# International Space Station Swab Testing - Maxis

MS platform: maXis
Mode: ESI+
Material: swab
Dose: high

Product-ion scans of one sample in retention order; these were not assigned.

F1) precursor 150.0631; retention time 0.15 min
77.0390 (34)
81.0331 (4)
95.0491 (21)
105.0337 (100)
106.0365 (14)
150.0629 (5)

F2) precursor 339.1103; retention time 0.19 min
105.0332 (13)
198.9368 (5)
324.1212 (5)
337.1031 (100)

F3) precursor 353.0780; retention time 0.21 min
85.0285 (6)
143.0161 (4)
155.0198 (9)
158.9985 (7)
161.0278 (8)
173.0413 (35)
174.0442 (5)
175.0571 (21)
185.0276 (5)
203.0515 (100)
204.0547 (9)
245.0531 (4)
272.0670 (5)

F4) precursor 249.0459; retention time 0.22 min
82.9969 (22)
101.0078 (66)
103.0047 (15)
113.0078 (42)
119.0187 (70)
129.0027 (100)
131.0185 (22)
141.0047 (16)
143.0193 (66)
147.0145 (62)
149.0087 (15)
153.0027 (15)
155.0177 (44)
159.0114 (19)
161.0300 (37)
171.0125 (20)
173.0282 (43)
247.0774 (35)

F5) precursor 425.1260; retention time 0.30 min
145.0158 (5)
201.0381 (4)
203.0518 (46)
205.0690 (5)
245.0620 (100)
246.0658 (10)
247.0777 (21)

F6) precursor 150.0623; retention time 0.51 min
77.0393 (21)
95.0490 (11)
105.0335 (100)
106.0378 (6)
134.0965 (5)

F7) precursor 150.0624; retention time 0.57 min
77.0375 (26)
95.0502 (16)
105.0340 (100)
106.0374 (5)
122.0182 (5)

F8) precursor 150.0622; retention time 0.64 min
77.0391 (19)
95.0495 (8)
105.0335 (100)
106.0374 (15)
150.0607 (5)

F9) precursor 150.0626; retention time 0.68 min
77.0389 (16)
95.0487 (20)
105.0338 (100)
106.0364 (20)
150.0635 (8)

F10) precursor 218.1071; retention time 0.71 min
95.9267 (15)
98.9747 (31)
101.0215 (15)
105.0336 (42)
112.9921 (100)
115.0047 (49)
129.0221 (21)
130.9989 (34)
133.0149 (44)
147.9811 (17)
149.0103 (21)
151.0314 (25)
178.9993 (37)
179.0249 (17)
197.0097 (54)
215.0217 (49)
218.1067 (21)

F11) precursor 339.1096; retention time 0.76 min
98.9728 (7)
105.0324 (18)
130.9968 (7)
144.0710 (5)
154.9994 (11)
163.0741 (15)
183.0623 (14)
189.0396 (8)
191.0578 (9)
207.0546 (6)
233.0801 (6)
337.1056 (100)

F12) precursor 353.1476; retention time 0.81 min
112.9904 (22)
115.0051 (18)
131.0019 (7)
133.0162 (15)
151.0280 (21)
171.0307 (21)
173.0479 (52)
189.0424 (23)
191.0588 (85)
207.0531 (25)
209.0696 (57)
210.0721 (7)
219.0184 (4)
219.0535 (100)
220.0566 (7)
237.0641 (50)
239.0648 (6)
307.1430 (9)

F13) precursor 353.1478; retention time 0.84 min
112.9920 (9)
115.0069 (9)
131.0011 (5)
133.0160 (21)
149.0137 (5)
151.0265 (7)
157.0830 (7)
171.0316 (16)
173.0477 (47)
189.0431 (20)
191.0581 (70)
207.0523 (15)
209.0689 (43)
219.0527 (100)
220.0572 (6)
237.0644 (63)
238.0647 (5)
307.1441 (6)

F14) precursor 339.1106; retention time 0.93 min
105.0343 (16)
157.0838 (33)
163.0759 (16)
171.0321 (9)
189.0392 (5)
195.0274 (5)
197.0099 (6)
205.0428 (7)
209.0751 (14)
215.0257 (7)
233.0726 (10)
337.1042 (100)

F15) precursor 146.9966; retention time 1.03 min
77.0397 (14)
84.9618 (6)
95.0479 (14)
105.0336 (100)
117.0550 (5)

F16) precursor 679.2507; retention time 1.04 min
337.1047 (52)
338.1093 (15)
365.1347 (100)
366.1385 (22)
622.0205 (6)

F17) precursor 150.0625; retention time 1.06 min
77.0394 (30)
95.0485 (10)
105.0331 (100)
106.0397 (8)
134.0589 (6)
150.0589 (5)

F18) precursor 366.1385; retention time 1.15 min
105.0324 (6)
157.0831 (34)
173.0471 (9)
181.0518 (6)
183.0999 (14)
191.0594 (19)
199.0638 (5)
205.0381 (5)
207.0300 (7)
207.0636 (4)
209.0247 (7)
217.0722 (6)
219.0531 (5)
227.0336 (7)
233.0765 (100)
234.0805 (9)
273.0966 (7)
275.0771 (4)

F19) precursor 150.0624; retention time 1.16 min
77.0394 (35)
95.0481 (8)
103.0526 (5)
105.0336 (100)
106.0342 (10)

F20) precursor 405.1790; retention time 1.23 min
149.0576 (5)
163.0740 (5)
173.0479 (5)
181.0528 (29)
182.0587 (5)
199.0640 (84)
200.0656 (6)
217.0744 (100)
218.0791 (7)
227.0583 (14)
235.0835 (25)
245.0686 (92)
246.0731 (14)
263.0798 (22)

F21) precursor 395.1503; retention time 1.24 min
157.0173 (5)
181.0524 (30)
183.0980 (23)
199.0638 (100)
200.0655 (9)
217.0296 (6)
217.0740 (98)
218.0773 (5)
233.0772 (92)
234.0813 (13)
235.0394 (25)
235.0844 (35)
253.0509 (27)
254.0546 (6)
255.0473 (5)
323.1548 (8)
341.1630 (13)
359.1690 (5)

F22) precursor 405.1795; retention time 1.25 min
105.0327 (6)
143.1032 (5)
149.0590 (10)
181.0519 (21)
183.0959 (5)
199.0642 (67)
200.0666 (7)
217.0739 (97)
218.0765 (8)
227.0586 (22)
233.0773 (4)
235.0845 (28)
245.0685 (100)
246.0715 (11)
263.0780 (25)
341.1630 (7)

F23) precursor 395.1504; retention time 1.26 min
143.1049 (6)
181.0530 (39)
183.0995 (17)
197.0144 (6)
199.0633 (77)
200.0663 (8)
217.0327 (6)
217.0742 (100)
218.0784 (13)
233.0781 (77)
234.0812 (9)
235.0388 (21)
235.0842 (28)
236.0888 (6)
253.0513 (26)
255.0433 (7)
323.1527 (6)
341.1615 (9)

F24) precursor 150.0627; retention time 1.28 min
77.0398 (12)
81.0356 (7)
91.0547 (8)
92.0243 (5)
95.0497 (20)
96.0524 (6)
105.0339 (100)
107.0059 (6)
116.0102 (8)
125.0180 (18)
134.0254 (8)
136.0749 (7)
137.0225 (46)
138.0307 (19)

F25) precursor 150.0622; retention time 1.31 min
77.0393 (28)
92.0255 (7)
95.0466 (9)
105.0332 (100)
106.0379 (15)
107.0087 (5)
116.0128 (8)
119.0106 (5)
125.0188 (10)
134.0197 (5)
134.9417 (6)
136.0745 (6)
137.0233 (22)
138.0294 (11)

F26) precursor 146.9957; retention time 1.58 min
77.0385 (15)
81.0323 (5)
84.9594 (10)
95.0489 (8)
105.0334 (100)
128.0491 (10)

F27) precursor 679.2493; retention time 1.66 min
337.1058 (69)
338.1053 (12)
365.1361 (100)
366.1361 (18)
391.9565 (6)
622.0297 (15)

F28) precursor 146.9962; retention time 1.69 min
77.0388 (21)
84.9612 (11)
95.0501 (7)
105.0339 (100)
124.0132 (7)
133.0170 (5)
145.0758 (4)

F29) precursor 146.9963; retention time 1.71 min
77.0397 (22)
84.9601 (6)
95.0504 (13)
105.0332 (100)
117.0570 (6)

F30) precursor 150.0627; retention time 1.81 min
77.0394 (27)
95.0466 (9)
105.0333 (100)
106.0362 (8)
107.0385 (6)
137.0599 (13)
